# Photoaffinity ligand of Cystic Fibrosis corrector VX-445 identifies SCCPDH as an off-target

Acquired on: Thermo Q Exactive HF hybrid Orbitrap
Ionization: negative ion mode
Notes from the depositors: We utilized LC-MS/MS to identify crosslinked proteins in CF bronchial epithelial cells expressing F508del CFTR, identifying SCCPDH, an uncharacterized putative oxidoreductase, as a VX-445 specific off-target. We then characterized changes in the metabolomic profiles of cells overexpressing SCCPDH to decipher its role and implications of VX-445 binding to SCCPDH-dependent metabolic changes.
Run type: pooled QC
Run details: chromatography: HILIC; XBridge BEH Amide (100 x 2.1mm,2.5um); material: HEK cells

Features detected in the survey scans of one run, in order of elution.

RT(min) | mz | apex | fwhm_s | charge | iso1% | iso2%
7.04 | 188.981 | 4.4e4 | 8 | - | - | -
7.04 | 170.987 | 4.1e4 | 14 | - | - | -
7.04 | 115.003 | 3.8e4 | 6 | - | - | -
7.04 | 299.016 | 2.9e4 | 7 | - | - | -
7.05 | 232.932 | 1.1e5 | 6 | 1 | 19 | -
7.05 | 485.117 | 4.6e4 | 3 | - | - | -
7.05 | 317.007 | 4.2e4 | 8 | - | - | -
7.05 | 186.934 | 3.8e4 | 6 | - | - | -
7.05 | 217.013 | 3.5e4 | 7 | - | - | -
7.05 | 188.942 | 2.8e4 | 6 | - | - | -
7.05 | 331.023 | 2.8e4 | 3 | - | - | -
7.05 | 287.052 | 1.6e5 | 5 | 1 | 11 | -
7.05 | 92.996 | 1.1e5 | 11 | - | - | -
7.05 | 202.997 | 8.8e4 | 7 | - | - | -
7.05 | 264.037 | 8.0e4 | 6 | - | - | -
7.05 | 302.052 | 7.3e4 | 6 | - | - | -
7.05 | 360.072 | 6.3e4 | 5 | - | - | -
7.05 | 176.998 | 3.7e4 | 9 | - | - | -
7.05 | 249.019 | 2.8e4 | 6 | - | - | -
7.05 | 157.931 | 2.8e4 | 7 | - | - | -
7.06 | 349.084 | 1.9e5 | 4 | 1 | 10 | -
7.06 | 399.010 | 2.9e4 | 7 | - | - | -
7.06 | 597.111 | 2.9e4 | 3 | - | - | -
7.06 | 265.929 | 5.5e4 | 6 | - | - | -
7.06 | 285.001 | 4.2e4 | 7 | - | - | -
7.06 | 349.013 | 2.9e4 | 7 | - | - | -
7.07 | 320.063 | 2.8e5 | 5 | 1 | 11 | -
7.07 | 222.978 | 2.2e5 | 4 | - | - | -
7.07 | 267.010 | 4.8e4 | 7 | - | - | -
7.07 | 138.984 | 7.6e4 | 6 | - | - | -
7.07 | 371.066 | 6.4e4 | 4 | - | - | -
7.07 | 220.988 | 5.0e4 | 7 | - | - | -
7.07 | 190.951 | 3.7e4 | 4 | - | - | -
7.07 | 305.901 | 2.9e4 | 3 | - | - | -
7.07 | 472.064 | 2.6e4 | 3 | - | - | -
7.08 | 193.907 | 1.6e5 | 5 | - | - | -
7.08 | 251.913 | 5.9e4 | 5 | - | - | -
7.08 | 252.994 | 4.2e4 | 7 | - | - | -
7.08 | 211.911 | 4.0e4 | 5 | - | - | -
7.08 | 178.884 | 1.5e5 | 5 | - | - | -
7.08 | 196.895 | 6.1e4 | 6 | - | - | -
7.08 | 497.173 | 3.6e4 | 4 | - | - | -
7.08 | 334.971 | 3.0e4 | 4 | - | - | -
7.09 | 244.960 | 1.3e5 | 6 | - | - | -
7.09 | 356.953 | 5.4e4 | 4 | - | - | -
7.09 | 216.854 | 4.8e4 | 7 | - | - | -
7.09 | 378.935 | 3.0e4 | 5 | - | - | -
7.10 | 489.763 | 3.1e4 | 10 | - | - | -
7.11 | 178.972 | 7.1e4 | 8 | - | - | -
7.13 | 217.119 | 2.6e4 | 7 | - | - | -
7.15 | 115.920 | 2.3e5 | 5 | - | - | -
7.15 | 346.993 | 3.9e4 | 7 | - | - | -
7.18 | 144.923 | 2.2e5 | 9 | - | - | -
7.18 | 373.209 | 1.0e5 | 6 | - | - | -
7.19 | 132.867 | 3.3e4 | 9 | - | - | -
7.21 | 115.920 | 2.8e5 | 7 | - | - | -
7.21 | 144.923 | 2.3e5 | 6 | - | - | -
7.22 | 171.946 | 4.9e4 | 8 | - | - | -
7.22 | 116.920 | 3.5e4 | 11 | - | - | -
7.22 | 115.920 | 2.4e5 | 3 | - | - | -
7.22 | 127.051 | 6.5e4 | 5 | - | - | -
7.22 | 173.926 | 4.1e4 | 10 | - | - | -
7.26 | 374.094 | 5.0e4 | 5 | - | - | -
7.26 | 347.075 | 3.0e4 | 5 | - | - | -
7.27 | 200.973 | 1.3e5 | 2 | - | - | -
7.27 | 146.965 | 4.5e4 | 19 | - | - | -
7.27 | 430.157 | 9.5e4 | 4 | - | - | -
7.27 | 252.026 | 4.7e4 | 8 | - | - | -
7.28 | 192.033 | 4.8e4 | 5 | - | - | -
7.28 | 262.973 | 3.1e4 | 9 | - | - | -
7.29 | 203.028 | 1.8e5 | 9 | - | - | -
7.29 | 230.043 | 2.7e4 | 7 | - | - | -
7.29 | 110.984 | 1.3e5 | 3 | - | - | -
7.29 | 231.099 | 1.1e5 | 5 | 1 | 11 | -
7.29 | 215.103 | 5.0e4 | 4 | - | - | -
7.30 | 200.973 | 1.5e5 | 7 | - | - | -
7.30 | 291.007 | 4.3e4 | 14 | - | - | -
7.30 | 130.992 | 4.1e4 | 16 | - | - | -
7.30 | 337.034 | 3.5e4 | 9 | - | - | -
7.30 | 72.009 | 6.3e4 | 6 | - | - | -
7.30 | 176.009 | 5.3e4 | 11 | - | - | -
7.30 | 468.119 | 2.8e4 | 8 | - | - | -
7.30 | 325.998 | 3.9e4 | 8 | - | - | -
7.30 | 304.984 | 3.6e4 | 5 | - | - | -
7.30 | 259.983 | 3.4e4 | 7 | - | - | -
7.31 | 235.003 | 3.5e4 | 13 | - | - | -
7.31 | 96.970 | 1.1e5 | 25 | - | - | -
7.31 | 410.087 | 5.1e4 | 7 | - | - | -
7.31 | 144.991 | 5.0e4 | 14 | - | - | -
7.31 | 173.986 | 3.6e4 | 8 | - | - | -
7.31 | 152.996 | 3.4e4 | 16 | - | - | -
7.31 | 226.995 | 3.1e4 | 15 | - | - | -
7.31 | 91.030 | 2.9e4 | 28 | - | - | -
7.31 | 390.871 | 2.7e4 | 14 | - | - | -
7.32 | 135.029 | 1.1e5 | 3 | - | - | -
7.32 | 378.037 | 9.7e4 | 5 | 1 | 19 | -
7.32 | 327.079 | 8.2e4 | 9 | - | - | -
7.32 | 409.079 | 7.9e4 | 5 | - | - | -
7.32 | 237.109 | 7.3e4 | 5 | - | - | -
7.32 | 138.984 | 7.1e4 | 6 | - | - | -
